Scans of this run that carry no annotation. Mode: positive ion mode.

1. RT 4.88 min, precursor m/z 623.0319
331.9442:17 393.9643:29 413.9711:19 415.9656:16 455.9832:20 475.9894:23 477.9849:41 540.0037:100 558.0143:34 623.0321:76

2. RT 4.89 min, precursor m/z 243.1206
98.9463:100 116.9596:43 120.0546:10 121.0491:7 124.0604:8 134.9727:22 152.9849:7 154.0500:9 199.1044:6 241.1548:6

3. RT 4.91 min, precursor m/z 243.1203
84.0499:5 98.0294:10 98.9462:100 116.9591:47 120.0553:8 124.0581:6 134.9711:21 152.9866:6 154.0493:14 172.0923:5

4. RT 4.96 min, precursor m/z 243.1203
98.0310:10 98.9458:100 116.9591:42 120.0558:12 124.0638:5 134.9727:14 152.9837:10 153.0422:7 154.0502:14

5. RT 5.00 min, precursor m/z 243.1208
70.0303:5 98.0326:6 98.9459:100 103.0260:5 116.9580:20 120.0550:6 124.0624:9 134.9722:11 152.9815:8 154.0518:9

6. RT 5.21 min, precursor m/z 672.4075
133.0619:15 144.0531:7 166.0658:5 188.0849:7 195.0685:18 196.0683:5 519.2479:5 642.7206:7 643.0583:8 672.4077:100

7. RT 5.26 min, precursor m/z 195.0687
83.0294:9 98.0298:4 109.0113:5 110.0435:25 123.0163:17 138.0414:100 195.0681:26

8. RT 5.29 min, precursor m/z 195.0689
70.0316:5 83.0288:6 98.0315:5 110.0437:27 123.0155:16 138.0416:100 154.0504:6 195.0695:24

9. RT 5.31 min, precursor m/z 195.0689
70.0323:5 83.0297:8 98.0318:7 110.0434:26 123.0162:16 138.0416:100 139.0440:5 195.0683:27

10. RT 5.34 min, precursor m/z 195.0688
83.0291:7 98.0303:4 109.0130:4 110.0440:23 123.0172:12 138.0418:100 139.0437:5 154.0502:5 195.0690:25

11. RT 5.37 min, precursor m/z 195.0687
83.0290:7 109.0117:4 110.0437:24 123.0162:17 138.0415:100 154.0524:4 195.0680:22

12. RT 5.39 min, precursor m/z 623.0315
331.9436:14 393.9635:27 413.9706:16 415.9648:14 455.9830:23 475.9897:24 477.9852:40 540.0037:100 558.0146:29 623.0319:69

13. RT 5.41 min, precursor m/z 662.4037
89.0302:10 120.0546:6 133.0630:8 228.9655:6 232.1121:6 375.2050:6 618.3641:6 632.7165:10 633.3907:8 662.4028:100

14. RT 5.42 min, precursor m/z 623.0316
331.9437:15 393.9637:27 413.9706:15 415.9666:14 455.9820:23 475.9886:25 477.9848:40 540.0039:100 558.0150:34 623.0319:71

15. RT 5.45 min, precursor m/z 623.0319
331.9441:14 393.9637:29 413.9695:17 415.9661:16 455.9815:21 475.9909:25 477.9854:40 540.0042:100 558.0156:35 623.0318:71

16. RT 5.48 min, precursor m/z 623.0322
331.9438:13 393.9638:24 413.9702:15 415.9666:17 455.9827:22 475.9896:24 477.9853:36 540.0040:100 558.0154:36 623.0315:72

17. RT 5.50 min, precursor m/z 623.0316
331.9435:14 393.9635:26 413.9704:20 415.9655:14 455.9821:20 475.9899:24 477.9854:37 540.0032:100 558.0150:30 623.0319:66

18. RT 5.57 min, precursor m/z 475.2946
104.9631:9 176.0452:5 186.9747:5 251.0322:100 252.0339:16 307.0974:75 308.1035:17 363.1636:45 364.1648:10 473.3424:10

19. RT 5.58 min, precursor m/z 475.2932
84.0499:4 104.9632:6 251.0319:100 252.0340:14 307.0983:60 308.1022:23 363.1627:49 364.1690:8 473.3426:10

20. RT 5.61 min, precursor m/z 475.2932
104.9633:6 251.0319:100 252.0367:10 307.0971:73 308.1027:15 363.1636:58 364.1666:12

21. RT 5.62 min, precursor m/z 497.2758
64.9434:5 309.1178:5 441.2119:40 442.2170:20 497.2743:100

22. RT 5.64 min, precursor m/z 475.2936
251.0320:100 252.0357:17 307.0978:76 308.1005:18 363.1629:52 364.1675:14

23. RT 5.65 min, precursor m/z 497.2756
90.9467:3 104.9634:4 128.9266:2 385.1447:6 441.2106:43 442.2128:17 497.2787:100

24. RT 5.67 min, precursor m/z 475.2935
251.0320:100 252.0352:17 307.0982:69 308.1009:16 363.1632:44 364.1677:13

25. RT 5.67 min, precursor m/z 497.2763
127.0618:4 186.9731:5 385.1569:7 441.2106:50 442.2139:19 497.2777:100

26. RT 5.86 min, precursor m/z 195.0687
83.0291:7 98.0304:4 109.0133:4 110.0436:20 123.0160:22 138.0416:100 154.0511:4 195.0690:26

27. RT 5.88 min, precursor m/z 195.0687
83.0298:11 98.0302:10 110.0433:36 123.0172:19 138.0417:100 139.0441:6 195.0689:34

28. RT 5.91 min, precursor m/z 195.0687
83.0286:9 98.0322:6 110.0430:19 123.0162:16 124.0866:4 138.0416:100 154.0512:6 195.0693:27

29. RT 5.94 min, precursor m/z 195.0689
83.0280:6 98.0299:8 109.0124:7 110.0439:30 123.0162:19 138.0423:100 195.0688:29

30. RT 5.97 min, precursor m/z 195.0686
98.0310:6 109.0120:8 110.0442:23 123.0173:12 138.0415:100 139.0447:6 154.0502:8 195.0688:16

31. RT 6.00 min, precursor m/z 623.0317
331.9448:16 393.9637:22 413.9706:15 415.9655:13 455.9835:20 475.9894:25 477.9857:35 540.0041:100 558.0162:34 623.0315:75

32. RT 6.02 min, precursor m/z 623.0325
331.9429:14 393.9640:29 413.9696:18 415.9664:14 455.9831:23 475.9902:29 477.9857:42 540.0038:100 558.0154:35 623.0316:88

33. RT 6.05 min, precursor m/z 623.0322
331.9437:18 393.9633:25 413.9706:16 415.9657:15 455.9822:23 475.9885:23 477.9847:39 540.0041:100 558.0143:37 623.0319:79

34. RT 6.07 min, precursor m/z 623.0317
331.9433:16 393.9634:22 413.9701:16 415.9656:13 455.9827:21 475.9909:22 477.9855:37 540.0035:100 558.0154:31 623.0315:74

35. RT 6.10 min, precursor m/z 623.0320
331.9441:15 393.9631:25 413.9705:16 415.9655:14 455.9826:24 475.9886:22 477.9857:39 540.0043:100 558.0137:32 623.0310:70

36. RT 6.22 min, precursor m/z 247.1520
107.0300:9 120.0525:9 124.0606:100 148.0622:18 154.0518:5 165.0936:10

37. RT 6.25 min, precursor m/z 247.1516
83.0281:4 107.0312:7 120.0536:15 124.0607:100 148.0622:23

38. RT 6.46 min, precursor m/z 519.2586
104.9639:4 123.0907:8 172.9605:5 184.8723:8 228.9654:3 444.3835:6 446.3867:4 517.4734:5 519.2586:100

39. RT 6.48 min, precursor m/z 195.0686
83.0281:6 98.0315:4 110.0435:26 123.0177:16 138.0413:100 154.0503:6 195.0692:20

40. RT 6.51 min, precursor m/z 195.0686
72.0487:5 83.0286:14 109.0114:4 110.0429:32 123.0164:15 138.0415:100 139.0445:6 195.0686:23

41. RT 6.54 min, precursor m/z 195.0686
70.0332:5 83.0283:4 98.0314:4 110.0439:27 123.0167:23 138.0415:100 139.0454:5 154.0518:4 195.0685:28

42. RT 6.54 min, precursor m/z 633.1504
172.9607:6 184.8672:14 200.9322:7 214.9498:7 225.0284:7 329.2321:33 356.0565:6 357.0562:7 633.1511:100

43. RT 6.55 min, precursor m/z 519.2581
104.9625:4 123.0913:5 128.9283:3 184.8689:12 444.3736:6 517.3943:3 517.4682:4 519.2586:100

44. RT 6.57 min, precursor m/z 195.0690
69.0117:4 70.0322:7 83.0280:9 109.0100:5 110.0439:34 123.0166:23 124.0848:7 138.0419:100 139.0446:4 195.0691:22

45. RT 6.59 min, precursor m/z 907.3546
515.1951:1 907.3547:100

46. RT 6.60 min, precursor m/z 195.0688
83.0286:10 98.0288:4 110.0437:36 123.0169:19 124.0875:6 138.0419:100 139.0463:8 154.0515:5 195.0682:24

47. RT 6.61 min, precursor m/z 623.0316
331.9432:15 393.9629:24 413.9686:15 455.9848:20 475.9885:21 477.9860:37 540.0037:100 558.0153:31 620.4100:16 623.0310:68

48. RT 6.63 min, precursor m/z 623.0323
331.9447:15 393.9617:27 415.9659:18 455.9833:21 475.9922:25 477.9850:44 540.0037:100 558.0140:30 620.4106:16 623.0308:81

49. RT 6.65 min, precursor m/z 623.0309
331.9437:12 393.9633:26 413.9684:14 415.9674:16 455.9816:18 475.9898:22 477.9856:40 540.0039:100 558.0153:34 623.0317:74

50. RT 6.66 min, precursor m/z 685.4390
120.9397:2 172.9577:1 266.8779:1 519.2541:3 520.2546:1 523.4725:3 545.4554:2 643.4254:1 685.4356:100

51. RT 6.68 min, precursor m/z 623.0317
393.9636:27 413.9680:17 415.9652:19 455.9828:22 475.9897:26 477.9854:40 540.0034:100 558.0153:36 620.4089:13 623.0328:79

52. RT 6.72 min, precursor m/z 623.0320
331.9441:13 393.9631:19 413.9699:15 415.9661:13 455.9843:25 475.9907:23 477.9855:41 540.0036:100 558.0152:35 623.0319:78

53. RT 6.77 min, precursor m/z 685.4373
120.9414:1 128.9280:1 163.9862:1 184.8697:2 519.2532:2 520.2673:1 523.4690:1 683.3589:1 683.4359:1 685.4375:100

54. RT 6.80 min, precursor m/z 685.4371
163.9847:2 184.8660:1 200.9356:1 266.8794:1 421.1228:1 519.2545:3 520.2578:1 683.3815:1 683.4462:1 685.4370:100

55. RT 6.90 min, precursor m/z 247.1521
83.0295:6 107.0310:8 124.0607:100 125.0642:5 148.0642:23 165.0934:15

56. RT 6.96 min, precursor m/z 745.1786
186.1021:3 186.9772:5 194.9835:19 214.9515:5 228.9644:4 519.2638:4 551.4996:4 605.5094:4 745.1777:100

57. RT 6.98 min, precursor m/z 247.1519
107.0318:16 120.0534:7 124.0608:100 125.0631:4 148.0642:45 165.0911:13

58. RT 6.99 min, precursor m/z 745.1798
90.9471:5 172.9546:5 184.8685:5 194.9837:16 214.9475:5 228.9650:10 244.9407:5 324.9343:5 686.4460:5 745.1782:100

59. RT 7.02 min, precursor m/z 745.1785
104.9637:8 214.9512:13 228.9644:12 380.2360:5 438.2797:7 496.3217:5 519.2530:5 525.3481:5 743.4825:5 745.1782:100

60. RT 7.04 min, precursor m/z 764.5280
214.9489:4 228.9646:7 519.2543:5 685.4327:10 686.4414:4 744.8498:5 745.1799:16 745.5172:7 762.5225:6 764.5269:100

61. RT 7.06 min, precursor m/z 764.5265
102.0986:6 228.9664:9 519.2509:7 685.4343:14 686.4388:7 744.8438:10 745.1752:22 745.5155:8 745.8539:8 764.5255:100

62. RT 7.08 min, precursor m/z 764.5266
175.1127:4 200.9367:5 214.9491:3 268.9897:4 438.2827:3 685.4341:18 744.8434:15 745.1805:11 745.5123:12 764.5269:100

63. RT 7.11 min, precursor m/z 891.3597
158.9447:1 240.9514:1 415.1385:4 416.1463:1 499.2001:1 519.2596:1 891.3583:100

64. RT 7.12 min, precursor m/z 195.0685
70.0325:5 83.0285:8 107.0204:5 109.0099:8 110.0443:27 123.0168:21 138.0413:100 195.0680:21

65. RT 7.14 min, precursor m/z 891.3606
415.1361:5 416.1403:1 499.2006:1 891.3605:100

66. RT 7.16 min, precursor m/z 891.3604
415.1364:7 416.1367:1 499.1967:1 500.2096:1 891.3600:100

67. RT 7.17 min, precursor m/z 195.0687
83.0290:5 110.0433:31 123.0171:18 138.0426:100 195.0665:23

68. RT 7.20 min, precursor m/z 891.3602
104.9640:1 176.0458:1 254.9693:1 324.9283:1 415.1415:6 416.1332:1 499.1988:2 500.2049:1 764.5295:1 891.3593:100

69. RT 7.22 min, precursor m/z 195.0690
81.0116:4 98.0305:8 109.0122:5 110.0433:27 123.0166:12 138.0414:100 154.0492:4 195.0690:21

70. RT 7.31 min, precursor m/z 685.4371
176.0447:1 186.9764:1 214.9490:1 228.9690:1 240.9513:1 519.2579:2 520.2587:1 685.4366:100

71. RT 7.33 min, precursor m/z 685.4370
104.9654:1 172.9600:1 200.9318:1 214.9498:1 228.9717:1 240.9522:1 519.2597:1 685.4371:100

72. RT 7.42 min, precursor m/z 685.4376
104.9649:1 176.0461:1 184.8705:1 186.9762:1 214.9520:1 228.9662:1 240.9498:1 519.2599:1 520.2624:1 685.4369:100

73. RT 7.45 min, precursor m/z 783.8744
228.9635:7 240.9522:11 254.9658:11 701.4423:7 764.1905:77 764.5250:73 764.8605:57 765.1932:24 765.5367:9 783.8770:100

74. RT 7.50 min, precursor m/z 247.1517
107.0320:13 124.0607:100 125.0639:5 148.0631:24 165.0909:8 189.0938:5

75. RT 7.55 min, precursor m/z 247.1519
83.0289:5 105.0016:5 107.0330:13 124.0607:100 125.0632:6 148.0633:32 165.0924:10 184.8680:5

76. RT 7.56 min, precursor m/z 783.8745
172.9600:5 254.9700:5 764.1882:39 764.5261:38 764.8616:21 765.1941:17 765.5194:13 780.5460:7 781.5316:6 783.8693:100

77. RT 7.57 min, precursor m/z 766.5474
102.0988:5 138.0311:5 524.3173:21 525.3210:7 685.4399:10 764.1924:57 764.5297:71 764.8608:42 765.0173:3 766.5474:100

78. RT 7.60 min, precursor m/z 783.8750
240.9542:5 254.9680:6 764.1920:27 764.5256:21 764.8599:11 765.2008:10 765.2715:5 780.0180:5 781.5053:5 783.8758:100

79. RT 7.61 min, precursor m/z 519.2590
104.9647:7 123.0150:2 123.0898:4 172.9608:2 186.9763:3 300.9885:2 444.3792:5 517.3489:5 517.4708:6 519.2586:100

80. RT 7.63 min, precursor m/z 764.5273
102.0997:7 228.9684:5 240.9545:4 524.3204:19 525.3232:6 554.3770:4 685.4371:13 686.4418:8 734.8986:5 764.5276:100

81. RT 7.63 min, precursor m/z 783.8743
104.9641:7 172.9597:5 254.9669:5 647.3600:4 764.1956:21 764.5270:23 764.8615:8 765.1974:7 780.5217:4 783.8757:100

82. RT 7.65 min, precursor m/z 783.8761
104.9636:4 254.9738:5 764.1940:15 764.5278:15 764.8625:7 765.2058:5 765.2647:5 781.3406:4 781.4341:4 783.8732:100

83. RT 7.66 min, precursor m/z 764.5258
102.0979:11 186.9753:6 200.9353:6 228.9679:6 254.9712:8 519.2599:6 524.3154:17 685.4337:31 686.4390:11 764.5276:100

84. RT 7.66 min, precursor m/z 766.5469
102.0990:12 186.9745:6 240.9518:6 524.3181:18 685.4357:23 686.4332:11 764.1924:62 764.5255:67 764.8608:53 766.5485:100

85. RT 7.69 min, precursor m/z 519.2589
90.9458:2 104.9641:9 123.0898:3 148.9614:3 176.0427:5 184.8696:5 186.9751:3 517.3726:5 517.4643:3 519.2594:100

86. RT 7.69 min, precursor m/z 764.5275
102.0972:13 172.9601:9 228.9664:6 240.9534:7 497.2807:7 524.3181:10 685.4371:48 686.4398:7 761.4348:6 764.5266:100

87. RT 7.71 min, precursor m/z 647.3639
104.9625:2 158.9413:2 172.9594:3 184.8685:1 186.9772:2 214.9500:2 240.9531:2 268.9866:2 645.5186:2 647.3627:100

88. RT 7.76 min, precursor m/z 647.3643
90.9467:2 104.9645:2 172.9580:3 186.9756:4 214.9509:3 228.9702:2 254.9674:2 608.4211:5 645.5471:2 647.3650:100

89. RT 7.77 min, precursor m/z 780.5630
116.1180:7 126.0298:3 168.0455:3 172.9574:4 524.3182:13 525.3198:5 538.3325:8 647.3623:7 648.3640:4 780.5640:100

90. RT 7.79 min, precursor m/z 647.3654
104.9637:4 172.9589:4 186.9782:2 214.9517:2 228.9658:1 254.9679:2 289.1370:1 608.4203:10 609.4225:4 647.3647:100

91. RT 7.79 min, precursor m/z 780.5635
116.1189:3 138.0303:3 226.0535:3 284.0983:2 524.3196:15 525.3205:5 538.3325:10 539.3359:2 647.3652:2 780.5641:100

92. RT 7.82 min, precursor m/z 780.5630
116.1165:2 126.0294:3 138.0291:5 168.0445:3 226.0533:2 524.3177:20 525.3238:6 538.3359:10 539.3360:4 780.5651:100

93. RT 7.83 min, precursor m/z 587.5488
104.9645:7 172.9586:3 186.9748:4 240.9545:3 519.2601:40 520.2581:12 521.2649:5 585.4791:3 585.5299:3 587.5488:100

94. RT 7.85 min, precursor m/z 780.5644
116.1162:3 126.0304:3 138.0296:3 168.0442:4 226.0533:3 524.3170:18 525.3237:6 538.3325:10 539.3370:3 780.5631:100

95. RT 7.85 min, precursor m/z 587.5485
90.9474:3 104.9643:2 158.9433:2 172.9590:3 186.9746:3 519.2589:37 520.2614:12 585.4446:4 585.5206:3 587.5486:100

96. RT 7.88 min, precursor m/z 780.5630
116.1161:4 138.0298:6 168.0459:3 186.0584:3 226.0504:3 524.3176:15 525.3212:5 538.3315:8 539.3367:2 780.5633:100

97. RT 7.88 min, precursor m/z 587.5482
90.9494:3 104.9645:5 172.9583:3 186.9748:2 519.2598:33 520.2605:10 521.2682:3 585.4504:3 585.5302:3 587.5472:100

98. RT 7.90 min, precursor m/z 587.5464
90.9467:3 104.9639:5 172.9590:3 176.0452:3 519.2570:41 520.2573:14 521.2665:3 585.4479:13 585.5295:3 587.5475:100

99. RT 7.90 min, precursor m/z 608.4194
104.9625:6 166.9861:2 172.9604:6 176.0469:4 186.9753:10 268.9847:2 283.2510:3 310.3028:2 605.3708:4 608.4202:100

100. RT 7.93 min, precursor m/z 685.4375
104.9637:1 172.9569:1 519.2589:1 685.4380:100

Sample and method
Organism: Paenibacillus
Mass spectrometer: impact HD
Time: 48 h
Material: bacterial culture extract
Medium: Nutrient Broth
Title: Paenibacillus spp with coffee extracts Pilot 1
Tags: Paenibacillus, Coffee
